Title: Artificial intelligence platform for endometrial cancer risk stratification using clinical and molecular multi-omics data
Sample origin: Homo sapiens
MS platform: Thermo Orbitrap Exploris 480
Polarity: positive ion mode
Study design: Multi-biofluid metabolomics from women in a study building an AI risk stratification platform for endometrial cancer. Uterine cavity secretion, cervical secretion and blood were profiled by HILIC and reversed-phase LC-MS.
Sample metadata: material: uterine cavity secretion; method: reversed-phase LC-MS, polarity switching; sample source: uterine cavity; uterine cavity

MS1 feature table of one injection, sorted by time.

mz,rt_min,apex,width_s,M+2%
422.241,3.76,9.0e5,4,-
247.144,3.77,8.8e6,3,-
269.127,3.77,7.9e6,4,-
676.335,3.77,4.0e6,5,-
676.085,3.77,3.0e6,5,-
686.354,3.77,3.0e6,4,-
676.837,3.77,1.6e6,6,-
285.100,3.77,1.6e6,4,-
295.129,3.77,1.5e6,5,-
112.076,3.77,1.3e6,4,-
457.905,3.77,1.0e6,3,-
473.256,3.77,9.6e5,4,-
522.601,3.77,6.6e5,3,-
331.165,3.78,5.5e6,4,-
901.110,3.78,3.2e6,5,-
428.195,3.78,1.8e6,4,-
761.313,3.78,1.3e6,3,-
448.254,3.78,1.0e6,5,-
515.264,3.78,7.7e5,3,-
450.177,3.78,6.9e5,4,-
570.261,3.79,2.8e6,7,-
166.086,3.79,1.6e6,3,-
402.698,3.79,1.4e6,4,-
588.336,3.79,1.3e6,5,-
363.163,3.79,8.6e5,3,-
385.145,3.79,7.4e5,3,-
378.208,3.79,7.4e5,9,-
612.335,3.80,7.3e6,3,-
409.204,3.80,5.1e6,3,-
404.249,3.80,4.5e6,4,-
408.559,3.80,1.6e6,4,-
344.693,3.80,1.5e6,7,-
280.155,3.80,1.4e6,4,-
623.326,3.80,1.1e6,3,-
425.179,3.80,8.2e5,3,-
424.838,3.80,6.9e5,3,-
688.379,3.80,6.7e5,5,-
391.194,3.80,6.5e5,4,-
531.047,3.82,1.2e6,3,-
530.796,3.82,1.0e6,3,-
505.767,3.82,8.8e5,3,-
707.391,3.82,7.4e5,3,-
386.239,3.82,7.3e5,3,-
425.039,3.82,6.7e5,4,-
98.975,3.83,9.5e6,4,-
365.157,3.83,3.2e6,3,-
419.250,3.83,7.1e5,5,-
695.360,3.84,3.3e6,4,-
463.909,3.84,2.7e6,3,-
315.134,3.84,2.1e6,6,-
380.211,3.84,1.4e6,3,-
502.803,3.84,9.4e5,3,-
627.283,3.84,7.0e5,3,-
396.213,3.85,2.0e6,3,-
677.806,3.85,1.2e6,5,-
269.031,3.85,8.3e5,21,-
175.034,3.86,5.8e6,8,-
330.152,3.86,3.4e6,3,-
325.197,3.86,1.5e6,3,-
308.171,3.86,1.4e6,3,-
577.312,3.86,6.9e5,3,-
362.151,3.87,3.9e6,3,-
472.221,3.87,1.9e6,4,-
407.715,3.87,1.2e6,6,-
486.266,3.87,1.1e6,3,-
407.548,3.87,9.9e5,7,-
712.220,3.87,7.8e5,2,-
494.203,3.87,6.5e5,4,-
830.756,3.87,6.5e5,3,-
996.705,3.87,6.4e5,3,-
326.169,3.88,1.4e6,4,-
448.275,3.89,5.6e6,4,6
213.110,3.89,2.9e6,5,-
537.285,3.89,1.5e6,4,-
484.747,3.89,1.3e6,3,-
489.057,3.89,1.1e6,7,-
488.856,3.89,9.8e5,6,-
595.341,3.89,9.4e5,3,-
489.257,3.89,8.9e5,9,-
594.805,3.89,7.8e5,3,-
609.325,3.89,7.5e5,4,80
447.008,3.89,7.1e5,3,-
305.167,3.89,6.5e5,4,-
614.348,3.90,1.1e7,4,-
98.975,3.90,8.9e6,3,-
461.013,3.90,6.2e6,3,-
461.263,3.90,4.5e6,4,-
453.231,3.90,3.4e6,4,-
397.232,3.90,2.0e6,3,-
921.519,3.90,1.1e6,3,-
621.675,3.90,9.2e5,3,-
240.121,3.90,8.6e5,5,-
402.234,3.90,8.1e5,5,-
407.189,3.90,7.6e5,5,-
543.630,3.90,7.4e5,3,-
430.265,3.90,7.0e5,4,-
611.069,3.90,6.8e5,9,-
79.018,3.91,5.7e6,69,-
289.118,3.91,1.1e6,3,-
557.343,3.91,8.2e5,3,-
581.343,3.91,7.5e5,3,-
371.228,3.93,1.0e7,3,-
409.184,3.93,3.0e6,3,-
616.997,3.93,1.4e6,4,-
638.027,3.94,9.0e6,4,-
551.281,3.94,1.0e6,4,-
593.318,3.94,9.5e5,4,-
645.354,3.94,7.8e5,2,-
529.298,3.95,7.2e6,3,-
478.772,3.95,3.9e6,4,-
479.023,3.95,3.6e6,4,-
619.020,3.95,2.3e6,4,-
429.745,3.95,2.2e6,3,-
609.275,3.95,2.2e6,4,-
516.247,3.95,2.0e6,4,-
464.767,3.95,1.5e6,3,-
197.129,3.95,1.5e6,4,-
675.595,3.95,8.0e5,4,-
464.517,3.96,1.3e6,3,-
675.343,3.96,1.0e6,5,-
492.301,3.97,5.8e6,4,-
497.256,3.97,2.5e6,4,-
909.970,3.97,1.1e6,5,-
548.803,3.97,9.3e5,4,-
652.806,3.97,8.4e5,7,-
538.294,3.97,7.9e5,4,-
417.717,3.97,6.9e5,3,-
98.975,3.98,9.1e6,5,-
570.805,3.98,5.8e6,4,-
760.403,3.98,5.2e6,3,-
570.554,3.98,4.4e6,4,-
374.178,3.98,4.0e6,3,-
456.845,3.98,3.8e6,5,-
369.223,3.98,3.5e6,3,-
456.645,3.98,3.2e6,5,-
457.046,3.98,2.9e6,4,-
471.220,3.98,2.2e6,5,-
573.757,3.98,2.0e6,3,-
500.612,3.98,2.0e6,3,-
352.196,3.98,1.5e6,3,-
457.247,3.98,1.2e6,4,-
768.064,3.98,1.1e6,5,-
554.775,3.98,9.3e5,3,-
920.458,3.98,8.4e5,4,-
209.115,3.98,7.1e5,3,-
643.830,3.98,6.6e5,3,-
112.076,3.99,5.9e6,3,-
750.414,3.99,2.2e6,3,-
682.603,3.99,1.9e6,4,-
520.264,3.99,1.8e6,4,-
682.352,3.99,1.6e6,4,-
909.467,3.99,1.2e6,6,-
446.259,3.99,1.0e6,4,-
502.743,3.99,7.3e5,4,-
538.544,3.99,7.3e5,3,-
451.215,3.99,7.3e5,3,-
607.343,3.99,6.9e5,3,-
687.320,3.99,6.8e5,3,-
700.362,4.00,5.4e6,4,-
491.751,4.00,3.0e6,4,-
560.491,4.00,1.8e6,4,-
560.692,4.00,1.3e6,5,-
340.184,4.00,8.5e5,3,-
257.100,4.00,7.4e5,3,-
415.253,4.02,6.9e6,4,-
700.112,4.02,4.1e6,3,-
734.348,4.02,3.0e6,4,-
453.209,4.02,2.7e6,4,-
586.660,4.02,1.9e6,3,-
560.271,4.02,1.7e6,5,-
440.497,4.02,1.6e6,3,-
933.147,4.02,1.4e6,3,-
557.377,4.02,8.9e5,3,-
565.297,4.02,7.3e5,3,-
619.192,4.03,2.9e6,5,-
855.097,4.03,2.7e6,3,-
84.081,4.03,2.4e6,66,-
1026.116,4.03,2.0e6,5,-
641.825,4.03,1.6e6,3,-
831.584,4.03,1.5e6,2,-
810.581,4.03,1.4e6,5,-
733.371,4.03,1.3e6,5,-
1001.698,4.03,1.2e6,6,-
165.051,4.03,9.7e5,161,-
723.068,4.03,9.6e5,3,-
1000.693,4.03,9.4e5,3,-
330.142,4.03,7.7e5,3,-
607.841,4.03,7.3e5,4,-
195.087,4.03,6.7e5,3,-
563.317,4.03,6.7e5,3,-
621.068,4.04,1.2e7,3,-
140.002,4.04,1.2e7,137,-
621.820,4.04,1.1e7,3,-
98.975,4.04,1.1e7,7,-
998.101,4.04,9.3e6,5,-
997.900,4.04,8.7e6,4,-
695.071,4.04,6.3e6,3,-
997.700,4.04,6.2e6,4,-
694.928,4.04,5.8e6,4,-
695.215,4.04,5.4e6,3,-
621.945,4.04,5.0e6,3,-
694.785,4.04,4.3e6,3,-
619.317,4.04,3.4e6,3,-
618.942,4.04,3.3e6,3,-
289.118,4.04,2.7e6,3,-
695.358,4.04,2.6e6,3,-
997.500,4.04,2.5e6,5,-
733.228,4.04,2.5e6,3,-
159.033,4.04,2.5e6,86,-
1001.295,4.04,2.4e6,5,-
78.882,4.04,2.4e6,4,-
1000.893,4.04,2.4e6,4,51
1025.916,4.04,2.3e6,5,-
92.029,4.04,2.2e6,4,-
78.898,4.04,2.2e6,3,-
1002.696,4.04,2.1e6,5,-
854.930,4.04,2.0e6,4,-
641.574,4.04,2.0e6,3,-
732.941,4.04,1.9e6,5,-
618.816,4.04,1.9e6,4,-
1001.495,4.04,1.9e6,6,-
110.412,4.04,1.9e6,5,-
641.700,4.04,1.8e6,3,-
1005.490,4.04,1.8e6,3,-
733.084,4.04,1.7e6,5,-
92.048,4.04,1.7e6,4,-
832.085,4.04,1.5e6,3,-
78.866,4.04,1.5e6,4,-
78.914,4.04,1.5e6,4,-
1004.489,4.04,1.5e6,5,-
184.082,4.04,1.4e6,156,-
641.449,4.04,1.4e6,4,-
679.348,4.04,1.3e6,3,-
500.355,4.04,1.3e6,3,-
542.801,4.04,1.3e6,5,-
1026.318,4.04,1.2e6,5,-
834.414,4.04,1.2e6,3,-
676.494,4.04,1.1e6,3,-
1026.517,4.04,1.0e6,4,-
707.503,4.04,1.0e6,4,-
92.066,4.04,9.9e5,4,-
78.930,4.04,9.7e5,4,-
703.647,4.04,9.6e5,4,-
990.503,4.04,9.4e5,5,-
674.335,4.04,9.0e5,5,-
810.413,4.04,8.9e5,6,-
615.818,4.04,8.7e5,9,-
825.420,4.04,8.4e5,4,-
676.350,4.04,7.9e5,3,-
1025.515,4.04,7.9e5,5,-
831.412,4.04,7.4e5,7,-
984.902,4.04,7.3e5,5,-
1008.484,4.04,6.7e5,5,-
118.123,4.05,7.2e6,6,-
998.302,4.05,6.8e6,4,-
536.327,4.05,5.3e6,4,-
619.066,4.05,4.4e6,3,-
998.502,4.05,4.4e6,5,-
198.076,4.05,4.3e6,3,-
269.147,4.05,3.4e6,5,-
82.537,4.05,3.2e6,147,-
1001.095,4.05,3.0e6,5,20
90.526,4.05,2.9e6,110,-
177.043,4.05,2.6e6,100,-
717.864,4.05,2.4e6,3,-
80.050,4.05,2.4e6,141,-
92.010,4.05,2.3e6,4,-
541.283,4.05,2.3e6,4,-
831.752,4.05,2.2e6,4,-
110.390,4.05,2.0e6,5,-
694.642,4.05,2.0e6,5,-
574.493,4.05,1.9e6,3,-
91.992,4.05,1.7e6,4,-
855.431,4.05,1.7e6,5,-
695.501,4.05,1.6e6,5,-
110.435,4.05,1.5e6,5,-
690.928,4.05,1.4e6,3,-
110.368,4.05,1.4e6,5,-
535.298,4.05,1.3e6,3,-
717.612,4.05,1.3e6,4,-
619.567,4.05,1.3e6,4,-
543.615,4.05,1.3e6,3,-
1005.691,4.05,1.2e6,4,-
1004.689,4.05,1.1e6,5,-
854.763,4.05,1.0e6,6,-
733.514,4.05,1.0e6,3,-
86.060,4.05,9.9e5,8,-
678.298,4.05,9.7e5,4,-
839.928,4.05,9.4e5,2,-
676.637,4.05,9.2e5,4,-
990.299,4.05,9.0e5,3,-
732.798,4.05,8.9e5,5,-
1009.083,4.05,8.8e5,4,-
110.457,4.05,8.5e5,5,-
704.364,4.05,7.9e5,6,-
957.152,4.05,7.4e5,5,-
180.065,4.05,6.7e5,4,-
287.100,4.06,6.1e6,5,-
648.369,4.06,4.7e6,3,-
397.226,4.06,2.8e6,4,-
1025.715,4.06,1.4e6,6,-
130.050,4.06,1.3e6,5,-
84.044,4.06,1.2e6,13,-
814.919,4.06,1.2e6,3,-
793.444,4.06,1.1e6,3,-
820.754,4.06,9.2e5,5,-
661.546,4.06,9.1e5,4,-
1005.291,4.06,8.8e5,5,-
1005.089,4.06,8.5e5,7,-
495.241,4.06,8.0e5,5,-
820.585,4.06,7.8e5,4,-
1007.711,4.06,6.7e5,5,-
298.097,4.07,8.3e6,3,-
265.118,4.07,3.8e6,5,-
138.091,4.07,2.1e6,5,-
556.791,4.07,1.8e6,3,-
247.165,4.07,1.1e6,5,-
710.847,4.07,1.1e6,3,-
1004.889,4.07,9.6e5,5,49
490.285,4.07,9.6e5,4,-
594.317,4.07,8.3e5,4,-
640.584,4.07,8.0e5,3,-
821.828,4.07,6.5e5,3,-
481.262,4.08,1.2e7,3,-
459.280,4.08,4.7e6,3,-
413.249,4.08,4.4e6,3,-
418.204,4.08,3.6e6,3,-
497.236,4.08,3.3e6,3,-
104.992,4.08,2.0e6,59,-
604.299,4.08,1.6e6,3,-
190.090,4.08,1.6e6,4,-
466.268,4.08,1.2e6,3,-
396.223,4.08,9.0e5,3,-
712.365,4.08,8.7e5,5,-
609.816,4.08,8.7e5,5,-
853.443,4.08,8.7e5,5,-
640.836,4.08,8.5e5,4,-
498.759,4.09,1.5e6,3,-
358.243,4.09,1.3e6,3,-
854.110,4.09,1.1e6,5,-
197.001,4.09,9.8e5,130,-
996.505,4.09,7.3e5,6,-
251.049,4.09,6.5e5,3,-
747.911,4.11,6.4e6,4,-
158.012,4.11,5.7e6,141,-
263.139,4.11,4.9e6,4,-
580.354,4.11,4.5e6,3,-
498.943,4.11,2.2e6,3,-
242.136,4.11,2.1e6,7,-
585.309,4.11,1.5e6,4,-
285.121,4.11,1.5e6,4,-
549.399,4.11,1.5e6,4,-
245.186,4.11,1.2e6,4,-
996.904,4.11,9.6e5,3,-
643.832,4.11,9.4e5,4,-
283.163,4.11,9.0e5,6,-
116.071,4.11,7.5e5,10,-
841.584,4.11,6.8e5,2,-
267.168,4.11,6.6e5,4,-
186.087,4.12,5.8e6,4,-
823.595,4.12,5.5e6,4,-
987.912,4.12,4.2e6,5,-
823.428,4.12,4.1e6,4,-
706.082,4.12,3.9e6,5,-
988.513,4.12,3.9e6,5,-
618.073,4.12,3.7e6,4,-
706.226,4.12,3.3e6,4,-
618.199,4.12,3.0e6,5,-
988.714,4.12,2.9e6,4,-
706.369,4.12,2.7e6,4,-
987.711,4.12,1.9e6,4,-
758.902,4.12,1.6e6,3,-
98.512,4.12,1.5e6,135,-
706.512,4.12,1.5e6,3,-
823.261,4.12,1.3e6,4,-
128.045,4.12,1.1e6,3,-
257.100,4.12,1.0e6,4,-
727.358,4.12,8.3e5,5,-
501.285,4.12,7.2e5,3,-
988.313,4.13,5.6e6,5,-
988.112,4.13,5.1e6,4,-
617.948,4.13,4.4e6,4,-
799.919,4.13,3.4e6,3,-
705.939,4.13,2.8e6,5,-
640.137,4.13,2.8e6,3,-
617.823,4.13,2.6e6,4,-
640.337,4.13,2.5e6,4,-
617.698,4.13,1.5e6,4,-
705.796,4.13,1.5e6,3,-
549.288,4.13,1.4e6,5,-
549.511,4.13,1.2e6,4,-
640.538,4.13,1.1e6,3,-
172.133,4.13,9.7e5,3,-
560.328,4.13,8.8e5,3,-
618.450,4.13,8.0e5,5,-
992.709,4.13,7.6e5,4,-
275.143,4.13,6.6e5,3,-
206.118,4.14,2.0e6,3,-
97.991,4.14,1.5e6,120,-
799.669,4.14,1.5e6,4,-
